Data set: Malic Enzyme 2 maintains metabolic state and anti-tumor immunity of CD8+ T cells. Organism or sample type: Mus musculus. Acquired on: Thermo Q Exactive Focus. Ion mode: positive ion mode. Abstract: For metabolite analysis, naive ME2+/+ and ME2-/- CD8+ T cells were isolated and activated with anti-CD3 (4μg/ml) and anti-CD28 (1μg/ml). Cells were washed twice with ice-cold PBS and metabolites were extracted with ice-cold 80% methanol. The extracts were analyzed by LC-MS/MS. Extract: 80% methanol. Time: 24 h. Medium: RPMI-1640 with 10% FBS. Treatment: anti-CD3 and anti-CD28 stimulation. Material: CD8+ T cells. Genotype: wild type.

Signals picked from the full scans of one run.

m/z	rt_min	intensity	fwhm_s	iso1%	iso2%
305.053	25.41	4.6e5	37	-	-
179.118	25.41	3.3e5	35	-	-
276.196	25.41	2.1e5	35	-	-
210.160	25.41	1.4e5	17	-	-
188.139	25.41	1.1e5	5	-	-
106.086	25.41	1.0e5	12	-	-
341.266	25.43	2.8e5	38	-	-
305.269	25.43	1.8e5	32	-	-
302.144	25.43	1.5e5	40	-	-
272.258	25.43	1.2e5	31	-	-
219.174	25.43	1.0e5	12	-	-
972.897	25.44	1.2e5	8	-	-
311.219	25.46	1.3e5	24	-	-
355.245	25.47	2.1e5	37	-	-
227.200	25.49	5.2e5	39	17	-
352.306	25.49	4.0e5	38	-	-
308.279	25.49	2.0e5	39	-	-
346.946	25.49	1.8e5	39	-	-
266.172	25.49	1.2e5	4	-	-
319.284	25.50	7.0e5	39	-	-
336.311	25.50	6.2e5	39	-	-
970.900	25.50	1.9e5	18	-	-
322.295	25.50	1.8e5	35	-	-
282.047	25.50	1.3e5	19	-	-
153.139	25.52	1.8e5	12	-	-
254.975	25.52	1.2e5	21	-	-
98.984	25.55	2.5e5	32	-	-
970.733	25.55	2.2e5	16	-	-
381.340	25.55	1.0e5	9	-	-
335.279	25.57	4.5e5	38	-	-
291.253	25.57	3.6e5	37	-	-
333.300	25.57	1.8e5	38	-	-
366.321	25.57	1.3e5	24	-	-
299.258	25.57	1.3e5	11	-	-
988.718	25.57	1.2e5	11	-	-
710.186	25.57	1.2e5	33	-	-
191.073	25.57	1.2e5	16	-	-
359.203	25.57	1.0e5	17	-	-
363.310	25.58	3.0e5	36	-	-
321.240	25.58	1.7e5	20	-	-
320.287	25.58	1.4e5	37	-	-
394.352	25.58	1.4e5	30	-	-
379.305	25.58	1.3e5	14	-	-
152.948	25.58	1.1e5	9	-	-
896.446	25.60	1.7e5	7	-	-
989.355	25.60	1.6e5	15	-	-
333.263	25.60	1.1e5	25	-	-
970.816	25.61	3.3e5	7	-	-
773.274	25.61	1.0e5	9	-	-
904.578	25.63	1.7e5	9	-	-
349.295	25.63	1.3e5	26	-	-
275.106	25.63	1.2e5	6	-	-
350.290	25.64	1.6e5	36	-	-
182.129	25.64	1.4e5	31	-	-
296.258	25.64	1.2e5	29	-	-
907.162	25.64	1.1e5	9	-	-
424.363	25.66	2.5e5	23	-	-
139.123	25.66	2.2e5	28	-	-
475.297	25.66	2.0e5	17	-	-
904.746	25.66	1.6e5	10	-	-
492.324	25.66	1.5e5	12	-	-
292.284	25.66	1.1e5	20	-	-
283.071	25.67	4.5e5	37	-	-
380.337	25.67	3.6e5	37	-	-
906.996	25.67	3.0e5	12	-	-
512.416	25.67	2.5e5	16	-	-
989.539	25.67	2.1e5	7	-	-
504.320	25.67	2.0e5	13	-	-
460.294	25.67	1.7e5	11	-	-
556.442	25.67	1.6e5	21	-	-
432.280	25.67	1.4e5	20	-	-
337.314	25.67	1.3e5	25	-	-
753.471	25.67	1.2e5	5	-	-
314.269	25.67	1.2e5	4	-	-
896.293	25.67	1.1e5	5	-	-
468.389	25.69	3.6e5	16	29	-
837.380	25.69	2.6e5	6	-	-
307.044	25.69	2.4e5	24	-	-
371.162	25.69	2.1e5	9	-	-
136.062	25.69	2.1e5	46	-	-
986.723	25.69	1.8e5	9	-	-
520.333	25.69	1.7e5	20	-	-
562.343	25.69	1.4e5	5	-	-
264.998	25.69	1.1e5	19	-	-
344.227	25.69	1.1e5	11	-	-
342.975	25.70	2.2e5	13	-	-
476.307	25.70	1.6e5	16	-	-
564.359	25.70	1.3e5	14	-	-
364.342	25.70	1.3e5	28	-	-
138.091	25.70	1.0e5	10	-	-
268.104	25.73	2.2e5	49	-	-
244.263	25.76	1.8e5	12	-	-
181.170	25.76	1.2e5	7	-	-
376.318	25.78	1.7e5	38	-	-
219.174	25.82	3.2e5	8	17	-
223.098	25.84	1.2e5	8	-	-
224.176	25.84	1.2e5	8	-	-
209.082	25.87	2.2e5	9	-	-
167.154	25.92	5.7e5	9	-	-
